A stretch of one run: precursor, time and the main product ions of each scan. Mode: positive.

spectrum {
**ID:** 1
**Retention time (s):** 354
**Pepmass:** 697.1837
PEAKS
692.3872 ... 19%
689.1848 ... 19%
609.2413 ... 19%
551.1137 ... 38%
549.1360 ... 19%
544.1613 ... 19%
543.1422 ... 38%
529.1207 ... 100%
528.1901 ... 19%
527.1603 ... 73%
521.1564 ... 19%
513.1442 ... 84%
397.0647 ... 19%
375.0700 ... 19%
361.0584 ... 19%
359.1037 ... 38%
354.0800 ... 10%
352.4054 ... 10%
350.0166 ... 10%
345.0910 ... 19%
207.0265 ... 10%
199.1400 ... 10%
192.9809 ... 10%
192.0469 ... 10%
191.0530 ... 10%
190.1159 ... 10%
187.0396 ... 19%
55.9332 ... 10%
}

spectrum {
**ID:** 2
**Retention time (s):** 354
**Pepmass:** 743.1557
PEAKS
737.3672 ... 60%
734.3745 ... 40%
695.2042 ... 40%
681.2094 ... 40%
677.3488 ... 40%
668.3555 ... 60%
611.8283 ... 60%
602.8339 ... 40%
529.1110 ... 60%
528.1642 ... 80%
527.1570 ... 100%
513.1379 ... 60%
408.1664 ... 20%
406.4278 ... 20%
397.0675 ... 20%
382.1112 ... 20%
361.0665 ... 40%
360.1191 ... 20%
359.1170 ... 20%
352.3605 ... 20%
325.1369 ... 40%
301.3524 ... 20%
289.0052 ... 20%
285.1263 ... 20%
237.2097 ... 20%
203.1562 ... 40%
192.9985 ... 20%
191.0530 ... 20%
}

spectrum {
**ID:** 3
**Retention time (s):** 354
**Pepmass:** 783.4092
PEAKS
783.4045 ... 100%
765.3992 ... 3%
753.3859 ... 5%
743.3938 ... 3%
579.8319 ... 2%
563.2217 ... 2%
562.9449 ... 2%
543.1487 ... 2%
527.1506 ... 3%
521.1371 ... 2%
519.8066 ... 2%
519.0347 ... 2%
487.0672 ... 2%
437.0765 ... 2%
375.0754 ... 3%
360.0844 ... 2%
359.1010 ... 2%
351.8516 ... 2%
314.3515 ... 2%
304.1523 ... 2%
297.1999 ... 2%
296.1227 ... 2%
283.9316 ... 2%
283.8108 ... 2%
271.8090 ... 2%
191.0471 ... 2%
147.1331 ... 3%
86.9283 ... 2%
}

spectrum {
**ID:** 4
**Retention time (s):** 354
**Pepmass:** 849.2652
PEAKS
849.2549 ... 100%
789.4108 ... 32%
783.4124 ... 66%
703.1939 ... 27%
681.2057 ... 38%
572.7639 ... 5%
566.6689 ... 5%
557.1082 ... 5%
555.0634 ... 5%
527.1732 ... 87%
513.1506 ... 49%
512.1451 ... 5%
508.4846 ... 5%
474.4612 ... 5%
469.8806 ... 5%
447.0044 ... 11%
407.4881 ... 5%
367.0461 ... 5%
359.1090 ... 11%
299.8320 ... 5%
264.9231 ... 5%
244.1098 ... 5%
202.1179 ... 5%
200.8353 ... 5%
193.0414 ... 5%
191.0491 ... 5%
142.8771 ... 5%
55.9552 ... 5%
}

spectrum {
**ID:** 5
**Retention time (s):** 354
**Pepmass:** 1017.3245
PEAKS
1017.3196 ... 100%
957.4841 ... 8%
871.2534 ... 30%
849.2549 ... 27%
789.4503 ... 8%
703.1939 ... 8%
695.2117 ... 12%
693.0604 ... 4%
681.2167 ... 19%
673.1709 ... 4%
653.1291 ... 4%
571.1069 ... 4%
555.4707 ... 4%
554.3716 ... 4%
531.0491 ... 4%
527.1796 ... 12%
525.7963 ... 4%
513.3002 ... 4%
513.1347 ... 12%
480.3600 ... 4%
410.3157 ... 4%
367.0703 ... 4%
273.2729 ... 4%
191.9632 ... 4%
191.0452 ... 4%
143.9660 ... 4%
140.1121 ... 4%
119.8510 ... 4%
}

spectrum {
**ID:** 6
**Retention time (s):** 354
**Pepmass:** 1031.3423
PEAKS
1031.3395 ... 100%
1017.5303 ... 10%
1017.3375 ... 24%
885.2597 ... 39%
863.2781 ... 15%
849.2836 ... 10%
717.1896 ... 10%
695.2339 ... 30%
681.1983 ... 10%
672.5220 ... 5%
655.0233 ... 5%
640.6367 ... 5%
586.0277 ... 5%
549.1261 ... 5%
527.1732 ... 5%
508.1107 ... 5%
482.7594 ... 5%
377.0677 ... 5%
375.1380 ... 5%
370.9525 ... 5%
351.2192 ... 5%
346.9497 ... 5%
283.0821 ... 5%
254.2229 ... 5%
217.2003 ... 5%
192.9106 ... 5%
160.0449 ... 5%
126.9837 ... 5%
}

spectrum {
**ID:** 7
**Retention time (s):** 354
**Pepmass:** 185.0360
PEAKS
164.1801 ... 33%
148.1527 ... 33%
142.0184 ... 33%
127.8388 ... 29%
126.0101 ... 67%
125.0041 ... 100%
124.0145 ... 100%
121.9883 ... 33%
113.9888 ... 33%
112.0020 ... 33%
111.0077 ... 33%
102.9733 ... 100%
100.9963 ... 33%
98.9867 ... 33%
98.0006 ... 33%
96.0171 ... 67%
87.1027 ... 67%
86.0983 ... 33%
84.0013 ... 67%
82.9958 ... 33%
81.9594 ... 33%
72.9479 ... 33%
72.0803 ... 33%
68.9869 ... 33%
67.9566 ... 33%
59.0454 ... 33%
56.9690 ... 67%
45.0388 ... 33%
}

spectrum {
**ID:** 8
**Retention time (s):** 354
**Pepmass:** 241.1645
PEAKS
241.1634 ... 100%
213.1660 ... 1%
196.1035 ... 7%
168.1091 ... 1%
158.0829 ... 1%
144.1061 ... 2%
128.1123 ... 7%
114.0564 ... 1%
100.1141 ... 1%
98.9783 ... 3%
98.0966 ... 1%
84.0825 ... 9%
70.0674 ... 3%
58.0657 ... 15%
}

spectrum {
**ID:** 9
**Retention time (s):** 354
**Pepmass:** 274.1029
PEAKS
241.1634 ... 100%
128.1123 ... 5%
84.0837 ... 8%
58.0668 ... 12%
}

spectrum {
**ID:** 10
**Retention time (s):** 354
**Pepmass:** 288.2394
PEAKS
280.7956 ... 9%
258.0917 ... 9%
253.2000 ... 19%
229.1603 ... 38%
227.0526 ... 9%
226.7922 ... 9%
226.0774 ... 19%
217.1383 ... 9%
211.1089 ... 9%
197.9994 ... 9%
194.1267 ... 9%
193.0142 ... 8%
192.8873 ... 8%
189.1638 ... 54%
175.1493 ... 19%
169.0671 ... 19%
151.0318 ... 9%
142.0770 ... 9%
130.0907 ... 28%
115.0883 ... 9%
111.0462 ... 9%
93.0683 ... 19%
86.1009 ... 19%
84.0863 ... 38%
72.0827 ... 100%
70.0721 ... 9%
60.0823 ... 28%
55.0579 ... 9%
}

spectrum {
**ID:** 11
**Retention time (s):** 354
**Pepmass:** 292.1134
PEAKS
292.1147 ... 50%
288.2317 ... 50%
238.7795 ... 50%
214.0780 ... 50%
204.9450 ... 50%
189.1580 ... 50%
185.1704 ... 50%
179.8940 ... 50%
176.9394 ... 43%
174.9745 ... 43%
168.0727 ... 50%
146.1207 ... 100%
144.0706 ... 100%
142.0485 ... 50%
136.0399 ... 50%
130.0394 ... 50%
129.1339 ... 50%
126.0101 ... 50%
121.0356 ... 50%
120.0419 ... 50%
110.0650 ... 50%
100.0255 ... 50%
84.0477 ... 100%
83.0483 ... 50%
77.8877 ... 50%
72.0779 ... 50%
67.0433 ... 50%
60.0475 ... 50%
}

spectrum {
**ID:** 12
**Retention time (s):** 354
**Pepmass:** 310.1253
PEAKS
274.1077 ... 15%
232.0863 ... 15%
214.0760 ... 15%
197.0493 ... 38%
196.0701 ... 27%
184.0667 ... 15%
179.0374 ... 19%
178.0572 ... 25%
167.0394 ... 35%
166.0564 ... 11%
154.0536 ... 11%
151.0473 ... 15%
150.0558 ... 19%
138.0553 ... 15%
130.0571 ... 23%
126.0590 ... 11%
125.0276 ... 15%
124.0427 ... 11%
123.0461 ... 15%
121.0309 ... 100%
112.0436 ... 15%
110.0635 ... 11%
98.0605 ... 11%
84.0477 ... 15%
79.0567 ... 15%
70.0638 ... 15%
68.0493 ... 11%
60.0442 ... 15%
}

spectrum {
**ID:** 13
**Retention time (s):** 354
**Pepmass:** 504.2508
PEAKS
486.2396 ... 31%
371.2044 ... 46%
353.1921 ... 31%
270.1573 ... 61%
242.1552 ... 61%
235.1149 ... 46%
213.1270 ... 15%
201.1302 ... 31%
197.0493 ... 15%
191.0550 ... 31%
182.0493 ... 15%
179.0412 ... 31%
177.0833 ... 15%
173.0983 ... 15%
171.0832 ... 31%
167.0249 ... 15%
146.0527 ... 15%
143.0822 ... 31%
128.0979 ... 15%
126.0590 ... 31%
103.9711 ... 15%
103.0403 ... 15%
101.0641 ... 15%
100.0592 ... 15%
74.0625 ... 31%
72.0827 ... 100%
60.0409 ... 15%
44.0521 ... 15%
}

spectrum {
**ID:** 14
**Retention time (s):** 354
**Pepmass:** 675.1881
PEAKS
675.1964 ... 100%
543.1293 ... 18%
529.1177 ... 46%
525.1232 ... 18%
521.1406 ... 28%
511.1217 ... 18%
507.1262 ... 86%
506.1677 ... 18%
500.1215 ... 9%
492.1580 ... 9%
491.1514 ... 9%
417.0302 ... 9%
404.7043 ... 9%
397.0144 ... 9%
375.1844 ... 9%
375.0647 ... 9%
373.2379 ... 9%
371.2044 ... 18%
361.0559 ... 18%
347.6544 ... 9%
339.0660 ... 9%
338.1144 ... 9%
203.2064 ... 9%
198.0310 ... 9%
191.0491 ... 9%
171.0777 ... 18%
162.2089 ... 9%
116.8849 ... 9%
}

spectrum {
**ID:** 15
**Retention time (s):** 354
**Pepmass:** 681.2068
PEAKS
681.2096 ... 22%
675.2366 ... 4%
673.2404 ... 4%
664.4702 ... 4%
662.9930 ... 4%
549.1362 ... 4%
535.1151 ... 16%
533.4941 ... 4%
527.1605 ... 35%
521.1598 ... 4%
513.1412 ... 100%
507.1389 ... 4%
381.0846 ... 4%
359.0958 ... 11%
352.0573 ... 4%
345.0938 ... 11%
191.0550 ... 4%
177.0254 ... 4%
164.9770 ... 4%
150.8884 ... 4%
}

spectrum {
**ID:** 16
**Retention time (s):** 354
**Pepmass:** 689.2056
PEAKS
689.1961 ... 100%
681.1876 ... 6%
543.1227 ... 84%
535.1443 ... 6%
529.1144 ... 6%
527.1572 ... 13%
525.1006 ... 10%
521.1502 ... 82%
514.1350 ... 6%
513.1540 ... 13%
397.0564 ... 6%
375.0892 ... 6%
359.1012 ... 10%
353.0891 ... 6%
345.0885 ... 6%
}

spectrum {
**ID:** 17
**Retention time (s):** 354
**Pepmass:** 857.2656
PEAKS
857.2603 ... 100%
711.1882 ... 67%
695.2379 ... 10%
689.2035 ... 73%
681.2169 ... 10%
673.2332 ... 10%
543.1293 ... 24%
528.1677 ... 10%
527.1605 ... 10%
525.1199 ... 10%
521.1502 ... 20%
465.8408 ... 5%
441.2588 ... 5%
416.9871 ... 5%
375.0565 ... 5%
372.8253 ... 5%
360.1006 ... 5%
359.1065 ... 5%
357.0482 ... 5%
349.9641 ... 5%
342.7091 ... 5%
336.3466 ... 5%
303.2829 ... 5%
295.9463 ... 5%
243.8333 ... 5%
239.0532 ... 5%
193.0005 ... 5%
191.0433 ... 5%
}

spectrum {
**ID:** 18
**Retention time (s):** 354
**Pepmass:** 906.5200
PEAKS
906.5107 ... 100%
857.2480 ... 5%
711.1620 ... 4%
689.2072 ... 4%
588.7084 ... 2%
582.7122 ... 4%
567.5928 ... 2%
566.3480 ... 2%
554.9080 ... 2%
545.0043 ... 2%
543.5519 ... 2%
543.1260 ... 2%
527.1637 ... 2%
518.9901 ... 2%
513.1349 ... 2%
469.0890 ... 2%
453.1494 ... 2%
422.7060 ... 2%
345.0990 ... 2%
340.3923 ... 2%
307.0366 ... 2%
287.7619 ... 2%
277.2040 ... 2%
237.0800 ... 2%
225.0579 ... 2%
215.9595 ... 2%
191.0491 ... 2%
162.1158 ... 2%
}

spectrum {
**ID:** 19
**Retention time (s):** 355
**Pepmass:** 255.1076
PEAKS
123.0601 ... 100%
106.0304 ... 7%
57.0369 ... 4%
}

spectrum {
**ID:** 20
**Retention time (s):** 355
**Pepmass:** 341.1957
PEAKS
288.8787 ... 5%
254.0841 ... 5%
244.1363 ... 14%
229.0539 ... 5%
226.1260 ... 24%
225.9021 ... 5%
214.9672 ... 5%
209.1003 ... 10%
208.1179 ... 10%
200.1747 ... 5%
198.1339 ... 14%
192.0684 ... 5%
187.1147 ... 19%
181.1005 ... 10%
180.1184 ... 5%
162.0246 ... 5%
155.0863 ... 100%
152.0404 ... 5%
151.0508 ... 5%
136.0645 ... 10%
127.0962 ... 10%
123.0586 ... 24%
120.0820 ... 10%
116.0749 ... 40%
106.0420 ... 5%
96.9503 ... 5%
90.0361 ... 5%
70.0662 ... 38%
}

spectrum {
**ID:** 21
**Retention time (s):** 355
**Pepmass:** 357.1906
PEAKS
244.1714 ... 23%
242.1268 ... 36%
229.1603 ... 5%
227.1458 ... 5%
227.0335 ... 5%
226.1281 ... 9%
214.1377 ... 5%
213.0347 ... 5%
203.1142 ... 19%
185.1054 ... 14%
183.1641 ... 5%
173.0983 ... 5%
157.0967 ... 5%
155.0845 ... 100%
147.1162 ... 14%
130.0891 ... 5%
129.1068 ... 9%
127.0915 ... 14%
116.0749 ... 50%
114.0519 ... 5%
98.0535 ... 5%
86.0944 ... 9%
84.0902 ... 9%
83.0713 ... 5%
81.9111 ... 5%
72.0493 ... 9%
70.0662 ... 50%
47.9312 ... 5%
}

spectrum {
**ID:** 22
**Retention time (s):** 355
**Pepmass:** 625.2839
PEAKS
569.2715 ... 100%
565.1112 ... 100%
521.1309 ... 100%
520.2362 ... 100%
421.1933 ... 100%
359.1065 ... 100%
291.0924 ... 50%
289.0961 ... 50%
281.0618 ... 100%
273.0988 ... 50%
268.8583 ... 50%
253.8601 ... 50%
244.1780 ... 100%
242.1246 ... 50%
218.1708 ... 50%
213.1311 ... 50%
210.8904 ... 50%
207.2531 ... 50%
207.0164 ... 50%
205.1442 ... 50%
197.7661 ... 50%
191.0491 ... 50%
186.0895 ... 50%
156.0784 ... 50%
126.0432 ... 50%
116.0734 ... 50%
70.0686 ... 50%
48.0597 ... 50%
}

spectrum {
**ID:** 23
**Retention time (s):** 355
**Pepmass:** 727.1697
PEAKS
727.1679 ... 48%
643.2541 ... 32%
559.1071 ... 48%
543.1391 ... 100%
524.3280 ... 48%
513.1635 ... 32%
457.8945 ... 16%
457.3203 ... 16%
437.5322 ... 16%
418.8373 ... 16%
415.8084 ... 16%
411.2216 ... 16%
397.0480 ... 16%
391.0668 ... 16%
388.3756 ... 16%
375.0810 ... 48%
359.0932 ... 32%
307.7537 ... 16%
275.1348 ... 16%
252.7909 ... 16%
248.2820 ... 16%
233.9914 ... 16%
222.0824 ... 16%
207.0164 ... 16%
140.0972 ... 16%
92.9992 ... 16%
65.0492 ... 16%
59.0735 ... 16%
}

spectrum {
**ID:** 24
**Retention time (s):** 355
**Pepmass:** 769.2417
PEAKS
751.4279 ... 67%
675.1744 ... 67%
674.2399 ... 67%
601.1893 ... 67%
593.6358 ... 33%
585.2151 ... 67%
564.0493 ... 33%
559.0938 ... 33%
549.1296 ... 33%
543.1588 ... 67%
529.1015 ... 33%
528.1580 ... 100%
527.1572 ... 100%
521.1502 ... 33%
513.1572 ... 33%
490.4447 ... 33%
433.1748 ... 33%
421.6607 ... 33%
362.6894 ... 33%
359.1172 ... 33%
311.8400 ... 33%
268.8261 ... 33%
222.1306 ... 33%
191.0472 ... 33%
127.1565 ... 33%
74.9237 ... 33%
45.0482 ... 33%
43.0477 ... 33%
}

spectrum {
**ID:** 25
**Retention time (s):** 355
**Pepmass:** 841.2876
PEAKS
841.2755 ... 100%
769.4601 ... 32%
695.2194 ... 66%
673.2112 ... 60%
654.4158 ... 11%
651.1411 ... 11%
622.1999 ... 11%
543.1293 ... 11%
537.1652 ... 11%
529.1144 ... 11%
527.1443 ... 21%
518.9996 ... 11%
513.1349 ... 11%
510.0864 ... 11%
505.1691 ... 32%
417.9605 ... 11%
414.7345 ... 11%
359.0905 ... 11%
358.8961 ... 11%
332.0817 ... 11%
317.1135 ... 11%
303.7726 ... 11%
253.2469 ... 21%
250.9753 ... 11%
202.7919 ... 11%
162.0496 ... 11%
78.9605 ... 11%
46.9872 ... 11%
}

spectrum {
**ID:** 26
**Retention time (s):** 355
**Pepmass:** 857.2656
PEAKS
857.2726 ... 100%
841.3163 ... 8%
784.1485 ... 8%
711.1770 ... 63%
695.2230 ... 8%
689.1961 ... 31%
673.2332 ... 12%
527.1702 ... 8%
525.6901 ... 4%
521.1373 ... 8%
517.9084 ... 4%
515.1488 ... 4%
496.2789 ... 4%
466.7603 ... 4%
459.2397 ... 4%
430.8643 ... 8%
427.8590 ... 4%
408.4619 ... 4%
400.1934 ... 4%
364.0154 ... 4%
359.1065 ... 4%
354.1621 ... 4%
326.6796 ... 4%
304.7115 ... 4%
252.0920 ... 4%
243.7478 ... 4%
236.7944 ... 4%
207.0205 ... 4%
}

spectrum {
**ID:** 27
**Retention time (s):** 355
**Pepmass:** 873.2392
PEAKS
873.2377 ... 100%
857.4784 ... 13%
857.2356 ... 13%
832.0560 ... 13%
760.6983 ... 13%
727.1566 ... 88%
711.2145 ... 13%
705.1819 ... 26%
689.2219 ... 32%
537.1326 ... 13%
527.1766 ... 13%
521.1598 ... 13%
513.1572 ... 13%
453.0327 ... 6%
451.3203 ... 6%
449.2388 ... 6%
442.4464 ... 6%
420.7665 ... 6%
420.2795 ... 6%
267.0364 ... 6%
260.1798 ... 6%
232.2897 ... 6%
230.0291 ... 6%
229.0007 ... 6%
216.0277 ... 6%
207.0245 ... 13%
206.8790 ... 6%
201.2458 ... 6%
}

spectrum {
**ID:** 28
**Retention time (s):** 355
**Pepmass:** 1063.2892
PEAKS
1063.2755 ... 100%
930.9227 ... 26%
917.2263 ... 39%
879.2532 ... 39%
873.2169 ... 26%
727.1830 ... 26%
711.1658 ... 26%
613.3416 ... 26%
561.4256 ... 26%
557.3373 ... 26%
543.3062 ... 13%
543.0573 ... 26%
539.2322 ... 13%
527.1669 ... 26%
517.9084 ... 13%
517.5120 ... 13%
516.8568 ... 13%
500.2881 ... 13%
259.9487 ... 13%
259.8218 ... 13%
245.9138 ... 13%
243.2763 ... 13%
241.7814 ... 13%
236.9134 ... 13%
233.8345 ... 13%
228.1530 ... 13%
177.0553 ... 13%
78.0652 ... 26%
}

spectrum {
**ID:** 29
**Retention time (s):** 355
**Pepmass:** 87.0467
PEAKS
82.9087 ... 29%
77.9410 ... 29%
70.9701 ... 29%
70.0297 ... 29%
65.8906 ... 29%
64.9291 ... 29%
56.9753 ... 29%
54.0304 ... 29%
46.9285 ... 29%
45.0340 ... 100%
44.0175 ... 33%
43.0172 ... 33%
42.0357 ... 29%
40.0061 ... 29%
}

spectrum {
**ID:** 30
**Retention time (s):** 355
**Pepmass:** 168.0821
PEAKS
124.0880 ... 7%
109.0676 ... 7%
107.0661 ... 5%
97.0734 ... 5%
95.0610 ... 100%
94.0647 ... 5%
84.0463 ... 61%
83.0649 ... 5%
82.0535 ... 5%
74.0273 ... 5%
68.0528 ... 7%
56.0520 ... 10%
}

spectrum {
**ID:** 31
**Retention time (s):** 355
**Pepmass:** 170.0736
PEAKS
125.0747 ... 5%
124.0896 ... 100%
109.0778 ... 29%
97.0789 ... 22%
96.0708 ... 87%
95.0623 ... 26%
83.0623 ... 58%
81.0458 ... 15%
68.0504 ... 13%
56.0499 ... 9%
}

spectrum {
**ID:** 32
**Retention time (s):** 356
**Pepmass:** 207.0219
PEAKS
160.9921 ... 7%
125.0731 ... 11%
124.0896 ... 100%
112.0034 ... 7%
109.0793 ... 23%
107.0603 ... 11%
97.0776 ... 21%
96.0694 ... 38%
95.0651 ... 15%
83.0610 ... 56%
81.0471 ... 15%
68.0481 ... 7%
56.0520 ... 11%
}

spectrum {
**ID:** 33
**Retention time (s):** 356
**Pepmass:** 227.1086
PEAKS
227.1054 ... 50%
163.8362 ... 43%
158.1552 ... 43%
157.9715 ... 43%
157.8479 ... 43%
156.0573 ... 50%
153.0818 ... 43%
152.0611 ... 43%
150.8763 ... 43%
150.1211 ... 43%
148.1149 ... 50%
142.0166 ... 50%
141.0352 ... 50%
140.0406 ... 50%
125.0134 ... 50%
124.0082 ... 100%
121.0200 ... 50%
120.1158 ... 50%
110.0723 ... 100%
103.0131 ... 50%
100.0283 ... 50%
99.0650 ... 50%
96.0804 ... 100%
84.9972 ... 50%
81.0458 ... 50%
73.9717 ... 50%
67.9693 ... 50%
56.9658 ... 100%
}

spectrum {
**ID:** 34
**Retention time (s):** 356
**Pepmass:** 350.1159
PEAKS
252.1097 ... 20%
246.0767 ... 20%
245.0658 ... 40%
220.0346 ... 17%
219.2494 ... 17%
218.0545 ... 17%
216.8607 ... 17%
204.0064 ... 20%
203.0580 ... 100%
185.0269 ... 20%
172.0919 ... 20%
171.0445 ... 20%
170.0351 ... 40%
162.0316 ... 40%
157.0490 ... 20%
148.0876 ... 20%
146.0339 ... 40%
143.0384 ... 20%
130.0602 ... 20%
124.0082 ... 20%
119.0737 ... 20%
118.0363 ... 100%
116.0173 ... 40%
100.0240 ... 20%
85.0478 ... 20%
84.0476 ... 40%
76.0224 ... 60%
75.0331 ... 20%
}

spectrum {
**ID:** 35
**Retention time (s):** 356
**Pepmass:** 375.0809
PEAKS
316.1930 ... 10%
262.1624 ... 21%
244.1537 ... 5%
230.0822 ... 5%
227.1266 ... 5%
216.0750 ... 10%
213.0900 ... 10%
209.1042 ... 5%
207.8117 ... 5%
207.0183 ... 100%
206.0670 ... 5%
203.0680 ... 5%
201.1321 ... 5%
200.1487 ... 5%
191.0490 ... 26%
185.0288 ... 5%
181.0626 ... 5%
180.1485 ... 5%
175.1287 ... 5%
157.1019 ... 5%
130.0554 ... 5%
129.1051 ... 5%
115.0551 ... 5%
86.0956 ... 10%
83.0559 ... 5%
78.1074 ... 5%
70.0650 ... 5%
60.0507 ... 5%
}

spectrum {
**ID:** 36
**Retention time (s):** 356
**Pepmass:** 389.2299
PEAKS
389.2261 ... 100%
372.1985 ... 12%
371.2258 ... 12%
302.1457 ... 12%
259.1402 ... 12%
215.1258 ... 12%
203.1602 ... 25%
198.0882 ... 12%
173.0944 ... 12%
172.1159 ... 12%
167.0175 ... 6%
158.0969 ... 19%
157.0631 ... 6%
147.0769 ... 6%
144.0705 ... 6%
141.1053 ... 6%
140.1287 ... 6%
137.0663 ... 6%
133.1086 ... 6%
130.0506 ... 6%
129.0540 ... 19%
116.0748 ... 12%
115.0943 ... 19%
111.0476 ... 12%
88.0878 ... 12%
71.0684 ... 12%
70.0661 ... 25%
46.0641 ... 12%
}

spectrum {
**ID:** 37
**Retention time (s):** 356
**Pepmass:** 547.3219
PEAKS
547.3162 ... 100%
545.6570 ... 1%
530.2947 ... 2%
529.3145 ... 1%
512.2785 ... 2%
488.2681 ... 1%
469.1070 ... 1%
401.1581 ... 1%
400.2409 ... 3%
389.2510 ... 1%
383.2107 ... 1%
382.2347 ... 2%
376.2139 ... 1%
365.2013 ... 2%
333.8252 ... 1%
311.1974 ... 4%
294.1694 ... 2%
266.1734 ... 1%
237.1404 ... 2%
215.1320 ... 1%
208.8584 ... 1%
197.1064 ... 1%
195.1461 ... 1%
194.0972 ... 1%
169.0616 ... 1%
155.0792 ... 1%
127.0882 ... 3%
70.0673 ... 1%
}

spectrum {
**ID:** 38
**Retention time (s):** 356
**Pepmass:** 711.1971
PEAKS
711.2028 ... 29%
689.2178 ... 7%
565.1242 ... 17%
547.3260 ... 63%
543.1420 ... 99%
541.4598 ... 7%
527.1569 ... 100%
397.0618 ... 7%
375.0835 ... 20%
359.1116 ... 20%
207.0183 ... 10%
191.0451 ... 10%
}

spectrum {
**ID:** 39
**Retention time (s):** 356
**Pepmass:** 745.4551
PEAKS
745.4526 ... 100%
}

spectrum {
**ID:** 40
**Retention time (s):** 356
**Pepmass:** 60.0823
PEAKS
57.4697 ... 17%
56.5708 ... 17%
56.0762 ... 17%
55.9153 ... 17%
55.5407 ... 17%
55.3022 ... 17%
54.9568 ... 17%
54.6073 ... 17%
54.3459 ... 17%
53.9416 ... 17%
52.9726 ... 17%
52.1788 ... 17%
51.8777 ... 17%
51.1093 ... 17%
50.9196 ... 17%
50.7572 ... 17%
50.2509 ... 17%
49.9912 ... 17%
48.7411 ... 17%
48.2352 ... 17%
45.0473 ... 17%
44.0511 ... 100%
43.0310 ... 80%
42.4568 ... 20%
42.0357 ... 100%
40.9224 ... 17%
40.0595 ... 17%
}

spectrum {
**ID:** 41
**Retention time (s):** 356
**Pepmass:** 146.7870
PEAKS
84.0476 ... 100%
56.0509 ... 17%
41.0403 ... 8%
}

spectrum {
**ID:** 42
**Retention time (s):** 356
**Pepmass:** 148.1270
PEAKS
85.0491 ... 69%
84.0463 ... 100%
74.0080 ... 8%
57.0539 ... 14%
56.0499 ... 23%
42.0430 ... 5%
41.0394 ... 5%
}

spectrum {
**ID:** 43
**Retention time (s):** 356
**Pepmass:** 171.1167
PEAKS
171.1180 ... 10%
125.0904 ... 100%
124.0865 ... 13%
111.0757 ... 5%
110.0812 ... 73%
109.0778 ... 7%
99.0734 ... 5%
98.0813 ... 13%
97.0734 ... 75%
96.0694 ... 52%
95.0596 ... 7%
94.0484 ... 5%
87.0489 ... 10%
85.0504 ... 28%
84.0656 ... 63%
83.0597 ... 35%
82.0484 ... 10%
81.0458 ... 7%
80.0507 ... 5%
74.0080 ... 5%
70.0650 ... 5%
69.0558 ... 5%
68.0516 ... 13%
57.0549 ... 7%
56.0499 ... 12%
55.0423 ... 5%
43.0209 ... 5%
42.0439 ... 5%
}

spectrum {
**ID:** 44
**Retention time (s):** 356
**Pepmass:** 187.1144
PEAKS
125.0920 ... 6%
124.0927 ... 6%
96.0625 ... 6%
86.0591 ... 6%
82.0713 ... 6%
70.0673 ... 6%
40.9620 ... 100%
}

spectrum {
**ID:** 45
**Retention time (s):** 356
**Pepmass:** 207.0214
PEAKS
162.0602 ... 86%
161.0421 ... 86%
159.0472 ... 86%
158.1057 ... 86%
151.0800 ... 100%
150.0729 ... 100%
148.9456 ... 86%
148.1132 ... 100%
141.9998 ... 86%
141.1620 ... 86%
140.0322 ... 86%
136.8820 ... 86%
135.8596 ... 86%
135.0255 ... 100%
132.9660 ... 86%
130.1676 ... 86%
128.0740 ... 86%
127.0312 ... 86%
123.0351 ... 86%
120.0311 ... 100%
84.9105 ... 86%
84.0051 ... 86%
83.0623 ... 86%
82.0650 ... 86%
78.9842 ... 86%
75.9232 ... 86%
73.0716 ... 86%
68.9227 ... 86%
}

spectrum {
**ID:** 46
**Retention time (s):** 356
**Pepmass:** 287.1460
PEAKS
230.1121 ... 7%
209.1164 ... 6%
203.0360 ... 6%
202.1558 ... 6%
200.8750 ... 6%
198.0091 ... 6%
195.0401 ... 6%
190.0829 ... 6%
189.9066 ... 6%
187.9671 ... 6%
186.1680 ... 6%
186.0319 ... 6%
185.0212 ... 6%
182.9586 ... 6%
181.0891 ... 6%
175.1194 ... 6%
174.0202 ... 6%
172.0089 ... 6%
169.0469 ... 7%
155.0879 ... 22%
153.0418 ... 15%
141.0552 ... 7%
139.9923 ... 7%
127.0977 ... 7%
115.0536 ... 7%
84.0489 ... 15%
76.0420 ... 7%
70.0661 ... 100%
}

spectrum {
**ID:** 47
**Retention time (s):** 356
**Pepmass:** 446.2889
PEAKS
446.2884 ... 100%
429.2697 ... 4%
428.2774 ... 8%
416.2726 ... 4%
376.9884 ... 4%
358.2173 ... 4%
333.2015 ... 34%
326.9792 ... 4%
316.1930 ... 8%
298.1624 ... 8%
279.0578 ... 3%
278.0843 ... 8%
228.1677 ... 4%
227.1181 ... 4%
219.1453 ... 8%
211.1251 ... 34%
206.0610 ... 16%
194.0953 ... 4%
191.0490 ... 4%
186.1277 ... 8%
175.1157 ... 4%
173.1370 ... 4%
169.0963 ... 8%
152.0611 ... 8%
115.0912 ... 8%
113.0634 ... 4%
99.0622 ... 4%
70.0661 ... 12%
}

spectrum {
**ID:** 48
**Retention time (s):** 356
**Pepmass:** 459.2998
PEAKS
459.2997 ... 100%
446.2944 ... 17%
333.3914 ... 6%
333.2015 ... 6%
333.0323 ... 6%
318.0825 ... 6%
313.1018 ... 6%
298.1600 ... 6%
291.0514 ... 11%
284.2442 ... 6%
267.1717 ... 6%
231.1066 ... 6%
227.1096 ... 6%
207.0183 ... 6%
198.1318 ... 6%
191.0471 ... 17%
189.1617 ... 11%
186.0511 ... 6%
174.0239 ... 6%
159.0862 ... 6%
157.1036 ... 6%
140.1520 ... 6%
111.9647 ... 6%
111.8458 ... 6%
107.0065 ... 6%
104.1072 ... 6%
97.9241 ... 6%
60.0834 ... 6%
}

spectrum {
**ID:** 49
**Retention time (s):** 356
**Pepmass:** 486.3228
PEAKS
486.3230 ... 100%
469.3109 ... 9%
468.3220 ... 9%
465.3674 ... 9%
459.3087 ... 36%
451.9651 ... 9%
442.2746 ... 9%
427.2862 ... 9%
409.1407 ... 9%
393.9315 ... 9%
381.0871 ... 18%
373.2214 ... 18%
359.1169 ... 18%
354.1169 ... 9%
353.0915 ... 9%
345.0987 ... 9%
340.0758 ... 18%
339.0813 ... 9%
322.6531 ... 9%
318.0449 ... 9%
254.0570 ... 9%
194.9047 ... 9%
191.0451 ... 54%
184.0723 ... 9%
177.0309 ... 9%
157.1054 ... 9%
70.0673 ... 9%
43.9709 ... 9%
}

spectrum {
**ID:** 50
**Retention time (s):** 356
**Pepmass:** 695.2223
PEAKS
695.2263 ... 16%
549.1457 ... 10%
527.1601 ... 100%
359.1062 ... 17%
191.0490 ... 4%
}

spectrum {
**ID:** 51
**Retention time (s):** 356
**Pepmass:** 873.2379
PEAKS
873.2330 ... 57%
727.1674 ... 31%
717.1819 ... 10%
705.1591 ... 41%
697.1693 ... 10%
695.8638 ... 10%
695.3523 ... 21%
695.2263 ... 31%
689.1956 ... 31%
584.9529 ... 10%
581.1049 ... 10%
559.0734 ... 10%
549.1490 ... 21%
549.0305 ... 10%
543.1256 ... 10%
537.0964 ... 10%
527.1537 ... 100%
476.1739 ... 10%
419.1995 ... 10%
381.1035 ... 10%
375.0726 ... 10%
359.1222 ... 21%
356.1827 ... 10%
269.7045 ... 10%
239.2030 ... 10%
222.9922 ... 10%
191.0529 ... 10%
42.9564 ... 10%
}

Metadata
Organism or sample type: Homo sapiens
Acquired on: ABI Sciex 6600 TripleTOF
Material: breast cancer cells
Strain: MCF-7
Genotype: YEATS8 knockdown
Sample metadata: sample source: MCF-7 cell; chromatography: Reversed phase; ACQUITY UPLC BEH Amide (100 x 2.1mm,1.7um)
Study: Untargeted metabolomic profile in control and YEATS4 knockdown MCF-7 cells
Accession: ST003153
